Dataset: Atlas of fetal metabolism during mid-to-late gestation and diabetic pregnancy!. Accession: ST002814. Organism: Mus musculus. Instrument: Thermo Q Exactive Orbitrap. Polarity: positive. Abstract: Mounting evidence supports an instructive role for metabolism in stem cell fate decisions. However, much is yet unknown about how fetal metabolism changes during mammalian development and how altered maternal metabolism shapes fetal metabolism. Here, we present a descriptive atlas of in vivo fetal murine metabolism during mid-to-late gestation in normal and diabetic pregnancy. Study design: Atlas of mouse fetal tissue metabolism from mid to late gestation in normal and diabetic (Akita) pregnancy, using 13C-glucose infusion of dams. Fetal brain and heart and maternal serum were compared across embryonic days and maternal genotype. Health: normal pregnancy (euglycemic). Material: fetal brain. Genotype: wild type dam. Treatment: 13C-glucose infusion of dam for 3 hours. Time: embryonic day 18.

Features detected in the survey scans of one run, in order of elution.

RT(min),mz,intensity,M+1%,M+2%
8.63,615.1532,1.3e5,29,-
8.63,175.0824,9.5e4,-,-
8.63,255.0639,8.4e4,-,-
8.63,180.0865,6.4e4,-,-
8.63,212.1233,4.6e4,-,-
8.63,506.0132,4.2e4,-,-
8.63,110.0796,4.1e4,-,-
8.63,877.0430,3.2e4,-,-
8.63,422.0352,3.2e4,-,-
8.63,257.0416,3.1e4,-,-
8.63,212.1156,2.9e4,-,-
8.63,171.0049,2.9e4,-,-
8.63,279.6857,2.6e4,-,-
8.63,468.0157,2.6e4,-,-
8.63,288.1183,2.5e4,-,-
8.63,148.0335,2.3e4,-,-
8.63,157.0970,2.1e4,-,-
8.63,176.0662,2.0e4,-,-
8.63,168.0653,1.5e4,-,-
8.68,146.0269,1.3e5,-,-
8.68,749.1064,1.0e5,-,-
8.68,184.0099,8.5e4,-,-
8.68,212.0540,5.6e4,-,-
8.68,313.1748,4.2e4,-,-
8.68,591.0391,3.9e4,-,-
8.68,212.0746,3.2e4,-,-
8.68,450.0042,2.8e4,-,-
8.68,263.1061,1.9e4,-,-
8.68,342.2016,1.7e4,-,-
8.68,347.1665,1.7e4,-,-
8.68,402.1525,1.3e4,-,-
8.74,710.0737,1.8e5,23,-
8.74,494.0804,5.2e4,-,-
8.74,890.1254,4.4e4,-,-
8.74,732.0504,3.2e4,-,-
8.74,382.1336,3.1e4,-,-
8.74,245.0418,2.9e4,-,-
8.74,422.2233,2.1e4,-,-
8.74,191.1389,1.8e4,-,-
8.74,385.0583,1.8e4,-,-
8.79,142.0075,1.8e5,-,-
8.79,212.0612,1.7e5,8,-
8.79,241.0485,1.3e5,-,-
8.79,851.0928,8.4e4,-,-
8.79,213.0937,8.1e4,-,-
8.79,142.0466,6.7e4,-,-
8.79,156.0553,4.8e4,-,-
8.79,449.1093,4.2e4,-,-
8.79,156.0699,3.3e4,-,-
8.79,246.0486,3.0e4,-,-
8.79,142.0026,2.7e4,-,-
8.79,179.9821,2.6e4,-,-
8.79,136.0967,1.9e4,-,-
8.79,168.1230,1.4e4,-,-
8.84,305.0267,1.8e5,-,-
8.84,110.0715,1.6e5,-,-
8.84,446.0458,1.1e5,-,-
8.84,143.0234,6.8e4,-,-
8.84,156.0246,5.3e4,-,-
8.84,587.0647,4.2e4,-,-
8.84,728.0829,4.1e4,-,-
8.84,205.0221,3.1e4,-,-
8.84,327.0077,2.6e4,-,-
8.84,262.0261,2.5e4,-,-
8.84,778.5985,2.5e4,-,-
8.84,245.0893,2.5e4,-,-
8.84,282.9190,2.4e4,-,-
8.84,282.9931,2.3e4,-,-
8.84,431.0905,1.9e4,-,-
8.84,452.3210,1.3e4,-,-
8.84,364.9936,1.1e4,-,-
8.89,212.1778,1.6e5,-,-
8.89,466.0198,1.0e5,-,-
8.89,847.1204,9.4e4,-,-
8.89,233.1492,8.9e4,-,-
8.89,142.0092,8.6e4,-,-
8.89,142.0309,8.3e4,-,-
8.89,232.1401,5.8e4,-,-
8.89,349.0538,5.8e4,-,-
8.89,146.1650,5.3e4,-,-
8.89,212.1088,4.8e4,-,-
8.89,607.0390,4.6e4,-,-
8.89,494.1324,4.5e4,-,-
8.89,204.1341,3.9e4,-,-
8.89,212.1384,3.9e4,-,-
8.89,142.0504,3.7e4,-,-
8.89,446.0325,3.6e4,-,-
8.89,304.1608,3.3e4,-,-
8.89,423.1823,1.7e4,-,-
8.94,141.9826,1.3e5,-,-
8.94,250.0505,1.3e5,-,-
8.94,343.0115,1.0e5,-,-
8.94,235.0921,9.9e4,-,-
8.94,142.0725,9.8e4,-,-
8.94,219.1336,8.9e4,-,-
8.94,519.1780,8.3e4,-,-
8.94,319.1606,6.9e4,-,-
8.94,290.1453,5.3e4,-,-
8.94,157.0737,5.0e4,-,-
8.94,364.0927,4.4e4,-,-
8.94,156.0263,4.3e4,-,-
8.94,409.1211,4.0e4,-,-
8.94,214.0142,4.0e4,-,-
8.94,205.0347,3.7e4,-,-
8.94,156.0833,3.6e4,-,-
8.94,344.0584,3.4e4,-,-
8.94,156.1298,3.2e4,-,-
8.94,171.0875,2.8e4,-,-
8.94,277.0956,2.6e4,-,-
8.94,245.0566,2.3e4,-,-
8.94,89.1078,2.1e4,-,-
8.94,278.0979,1.5e4,-,-
8.94,559.1567,1.5e4,-,-
8.94,335.1029,1.5e4,-,-
8.94,223.0960,1.3e4,-,-
9.00,220.0034,1.5e5,-,-
9.00,221.0765,1.5e5,-,-
9.00,262.1028,1.2e5,-,-
9.00,122.0813,9.2e4,-,-
9.00,663.0591,9.0e4,-,-
9.00,522.2019,7.7e4,22,-
9.00,271.1046,7.1e4,-,-
9.00,203.1273,7.0e4,-,-
9.00,262.1388,5.3e4,-,-
9.00,247.1397,5.1e4,-,-
9.00,261.1205,4.8e4,-,-
9.00,209.0590,4.5e4,-,-
9.00,308.2317,3.7e4,-,-
9.00,545.9858,3.6e4,-,-
9.00,142.0185,3.3e4,-,-
9.00,134.0269,3.1e4,-,-
9.00,646.1936,3.0e4,-,-
9.00,293.1702,2.4e4,-,-
9.00,217.0817,2.4e4,-,-
9.00,329.1561,2.2e4,-,-
9.00,166.0862,1.7e4,-,-
9.00,194.0798,1.1e4,-,-
9.05,248.0872,1.0e5,-,-
9.05,335.0730,9.9e4,-,-
9.05,422.9776,6.3e4,-,-
9.05,465.0775,5.5e4,-,-
9.05,203.0829,4.8e4,-,-
9.05,244.0661,4.2e4,-,-
9.05,543.0736,4.2e4,-,-
9.05,471.0935,3.9e4,-,-
9.05,281.0293,3.6e4,-,-
9.05,522.0403,3.5e4,-,-
9.05,305.1082,3.3e4,-,-
9.05,500.9666,3.1e4,-,-
9.05,176.0915,2.9e4,-,-
9.05,380.1573,2.9e4,-,-
9.05,179.0484,2.7e4,-,-
9.05,442.0352,2.7e4,-,-
9.05,244.0919,2.1e4,-,-
9.05,260.0438,2.0e4,-,-
9.05,823.7598,1.9e4,-,-
9.05,190.1184,1.8e4,-,-
9.05,247.0474,1.7e4,-,-
9.05,76.0214,1.5e4,-,-
9.10,618.0728,1.6e5,-,-
9.10,285.1204,1.0e5,-,-
9.10,618.3232,8.9e4,-,-
9.10,233.1127,8.6e4,-,-
9.10,330.0743,6.8e4,-,-
9.10,706.3679,5.8e4,-,-
9.10,106.0502,5.7e4,-,-
9.10,618.4488,4.8e4,-,-
9.10,705.7953,3.1e4,-,-
9.10,308.1055,3.1e4,-,-
9.10,285.0926,3.1e4,-,-
9.10,391.1010,3.0e4,-,-
9.10,311.0999,2.9e4,-,-
9.10,311.0896,2.9e4,-,-
9.10,284.1332,2.8e4,-,-
9.10,823.5939,2.8e4,-,-
9.10,386.1455,2.7e4,-,-
9.10,301.0698,2.6e4,-,-
9.10,333.0858,2.2e4,-,-
9.10,270.0637,2.1e4,-,-
9.10,308.0334,2.0e4,-,-
9.10,497.0567,1.7e4,-,-
9.10,403.0034,1.7e4,-,-
9.10,143.1066,1.5e4,-,-
9.10,399.0799,1.4e4,-,-
9.10,117.0660,1.3e4,-,-
9.10,186.1234,1.1e4,-,-
9.15,256.1022,1.7e5,-,-
9.15,205.0817,1.3e5,-,-
9.15,618.1983,1.3e5,-,-
9.15,588.0855,1.2e5,-,-
9.15,279.0469,1.2e5,-,-
9.15,402.0554,1.2e5,21,-
9.15,194.1174,1.1e5,-,-
9.15,706.0815,8.3e4,-,-
9.15,389.1308,7.6e4,-,-
9.15,299.9694,6.7e4,-,-
9.15,705.9396,5.7e4,-,-
9.15,282.0999,5.0e4,-,-
9.15,379.9354,4.9e4,-,-
9.15,307.9482,4.1e4,-,-
9.15,228.1228,3.9e4,-,-
9.15,457.9253,3.8e4,-,-
9.15,706.5113,3.2e4,-,-
9.15,160.0967,3.1e4,-,-
9.15,308.2377,2.6e4,-,-
9.15,293.0973,2.6e4,-,-
9.15,244.1175,2.3e4,-,-
9.15,276.0739,2.2e4,-,-
9.15,161.1282,2.2e4,-,-
9.15,143.0814,2.2e4,-,-
9.15,459.9011,2.1e4,-,-
9.15,152.0705,2.0e4,-,-
9.15,481.0792,1.9e4,-,-
9.15,150.0549,1.8e4,-,-
9.15,549.3990,1.8e4,-,-
9.15,207.0052,1.8e4,-,-
9.15,171.0535,1.7e4,-,-
9.15,225.0156,1.7e4,-,-
9.15,165.1133,1.6e4,-,-
9.15,289.1138,1.5e4,-,-
9.15,365.2061,1.5e4,-,-
9.15,210.0608,1.4e4,-,-
9.15,332.1847,1.4e4,-,-
9.15,302.0707,1.4e4,-,-
9.15,173.0919,1.3e4,-,-
9.15,170.1286,1.2e4,-,-
9.20,617.9478,1.7e5,-,-
9.20,131.1179,1.6e5,15,23
9.20,278.0630,1.4e5,15,-
9.20,243.0261,1.2e5,20,-
9.20,706.2253,8.2e4,-,-
9.20,617.6969,5.4e4,-,-
9.20,398.9932,4.2e4,-,-
9.20,212.1114,3.8e4,-,-
9.20,212.1163,3.7e4,-,-
9.20,618.5741,3.4e4,-,-
9.20,496.9700,3.1e4,-,-
9.20,132.1019,2.9e4,-,-
9.20,261.9848,2.7e4,-,-
9.20,706.6554,2.6e4,-,-
9.20,545.0439,2.6e4,-,-
9.20,336.8937,2.2e4,-,-
9.20,512.9475,2.2e4,-,-
9.20,304.0593,2.1e4,-,-
9.20,401.9173,1.8e4,-,-
9.20,273.9537,1.2e4,-,-
9.26,149.1171,1.8e5,-,-
9.26,283.0184,1.2e5,13,-
9.26,74.0970,5.4e4,-,-
9.26,212.0765,4.0e4,-,-
9.26,256.9273,3.8e4,-,-
9.26,414.8835,3.5e4,-,-
9.26,469.0489,3.3e4,-,-
9.26,562.1533,3.3e4,-,-
9.26,278.9092,2.8e4,-,-
9.26,432.0657,2.5e4,-,-
9.26,267.0564,2.2e4,-,-
9.26,353.1331,2.1e4,-,-
9.26,346.0399,1.6e4,-,-
9.26,198.1122,1.5e4,-,-
9.26,325.1428,1.0e4,-,-
9.30,617.8224,1.3e5,-,-
9.30,273.0365,9.2e4,30,23
9.30,308.0751,5.8e4,-,-
9.30,231.0107,5.2e4,-,-
9.30,313.0288,4.8e4,-,-
9.30,176.9613,4.6e4,-,-
9.30,219.0051,4.1e4,-,-
9.30,291.0469,2.7e4,-,-
9.30,237.0155,2.6e4,-,-
9.30,310.1117,2.2e4,-,-
9.30,283.2820,2.1e4,-,-
9.30,198.9431,1.9e4,-,-
9.30,596.1851,1.8e4,-,-
9.30,276.0466,1.8e4,-,-
9.30,332.0532,1.7e4,-,-
9.30,243.1371,1.6e4,-,-
9.30,358.8753,1.4e4,-,-
9.30,118.0687,1.3e4,-,-
9.30,104.0595,1.0e4,-,-
9.36,212.1034,9.6e4,-,-
9.36,240.9247,2.9e4,-,-
9.36,309.1650,2.8e4,-,-
9.36,184.0055,2.7e4,-,-
9.36,321.0575,2.5e4,-,-
9.36,301.0161,2.0e4,-,-
9.36,193.9880,1.8e4,-,-
9.36,689.2091,1.7e4,-,-
9.36,765.2045,1.5e4,-,-
9.36,220.0084,1.5e4,-,-
9.36,347.1667,1.4e4,-,-
9.41,589.0434,5.8e4,34,20
9.41,142.9480,4.0e4,-,-
9.41,303.0469,3.9e4,-,-
9.41,665.0379,3.2e4,-,-
9.41,337.1710,2.8e4,-,-
9.41,667.2268,1.2e4,-,-
9.41,314.1702,1.1e4,-,-
9.41,114.0552,8.6e3,-,-
9.47,587.0976,1.0e5,44,24
9.47,684.2545,9.9e4,31,-
9.47,198.0273,8.4e4,-,-
9.47,590.1078,5.7e4,-,-
9.47,205.1182,3.1e4,-,-
9.47,346.1242,2.9e4,-,-
9.47,502.9853,1.7e4,-,-
9.52,725.9242,3.7e4,-,-
9.52,226.0555,3.6e4,-,-
9.52,681.0680,2.5e4,-,-
9.52,104.1001,2.4e4,-,-
9.52,567.0609,1.6e4,-,-
9.58,212.1746,1.3e5,7,-
9.58,212.0110,1.3e5,-,-
9.58,596.0605,3.5e4,-,-
9.58,605.9786,3.1e4,-,-
9.58,649.0209,3.0e4,-,-
9.58,681.3553,2.3e4,-,-
9.58,97.0281,1.7e4,-,-
9.58,643.9255,1.5e4,-,-
9.58,83.0609,1.3e4,-,-
9.64,104.1095,1.3e5,-,-
9.64,627.9478,1.1e5,29,17
9.64,546.9981,9.9e4,28,18
9.64,104.1113,7.8e4,-,-
9.64,586.9753,5.0e4,-,-
9.64,97.9917,4.4e4,-,-
9.64,426.9906,3.8e4,-,-
9.64,427.0945,3.5e4,-,-
9.64,327.5962,3.0e4,-,-
9.64,912.0041,2.8e4,-,-
9.64,104.1126,2.7e4,-,-
9.64,538.0827,2.2e4,-,-
9.64,933.9742,2.1e4,-,-
9.64,567.9685,2.1e4,-,-
9.64,719.0896,1.8e4,-,-
9.64,468.0045,1.8e4,-,-
9.64,589.0088,1.7e4,-,-
9.64,545.9481,1.5e4,-,-
9.64,152.0563,1.0e4,-,-
9.64,78.9128,1.0e4,-,-
9.69,319.1129,1.1e5,-,-
9.69,104.0969,8.5e4,-,-
9.69,136.0617,7.8e4,-,-
9.69,260.0526,6.9e4,-,-
9.69,827.9212,6.8e4,-,-
9.69,177.0505,6.2e4,-,-
9.69,104.1363,6.1e4,-,-
9.69,551.9522,5.3e4,23,-
9.69,104.1034,5.0e4,-,-
9.69,649.9288,2.4e4,-,-
9.69,681.2108,2.3e4,-,-
9.69,484.2757,2.3e4,-,-
9.69,386.2310,2.0e4,-,-
9.69,178.0537,2.0e4,-,-
9.69,182.0235,8.7e3,-,-
9.75,243.0261,1.4e5,-,-
9.75,709.6472,9.7e4,-,-
9.75,621.0671,8.9e4,-,-
9.75,710.5062,8.5e4,-,-
9.75,104.0802,7.2e4,-,-
9.75,265.1114,7.1e4,-,-
9.75,744.0816,5.5e4,-,-
9.75,768.0313,3.5e4,-,-
9.75,827.7549,2.9e4,-,-
9.75,267.0565,2.5e4,-,-
9.75,221.1490,2.0e4,-,-
9.75,595.9348,1.8e4,-,-
9.75,750.0685,1.7e4,-,-
9.75,235.1172,1.2e4,-,-
9.75,567.9298,1.1e4,-,-
9.75,238.1796,1.1e4,-,-
9.80,212.1290,1.6e5,8,-
9.80,375.1138,1.3e5,14,-
9.80,225.0156,1.3e5,-,-
9.80,273.1473,1.0e5,-,-
9.80,283.0183,1.0e5,16,-
9.80,828.0881,9.4e4,76,-
9.80,212.1354,4.3e4,-,-
9.80,284.0829,4.1e4,-,-
9.80,262.1388,3.8e4,-,-
9.80,710.7928,3.5e4,-,-
9.80,300.1915,2.5e4,-,-
9.80,281.0731,2.4e4,-,-
9.80,993.9059,2.2e4,-,-
9.80,145.0970,2.1e4,-,-
9.80,127.0390,1.7e4,-,-
9.80,104.0824,1.4e4,-,-
9.80,280.2629,1.3e4,-,-
9.80,214.9706,1.2e4,-,-
9.80,118.1003,1.0e4,-,-
9.80,415.2107,1.0e4,-,-
9.80,73.0654,9.7e3,-,-
9.85,565.1266,5.4e4,-,-
9.85,290.1451,5.4e4,-,-
9.85,88.0386,5.2e4,-,-
9.85,621.9445,4.7e4,-,-
9.85,277.1025,4.4e4,-,-
9.85,828.5893,4.0e4,-,-
9.85,993.7056,3.9e4,-,-
9.85,212.0715,3.4e4,-,-
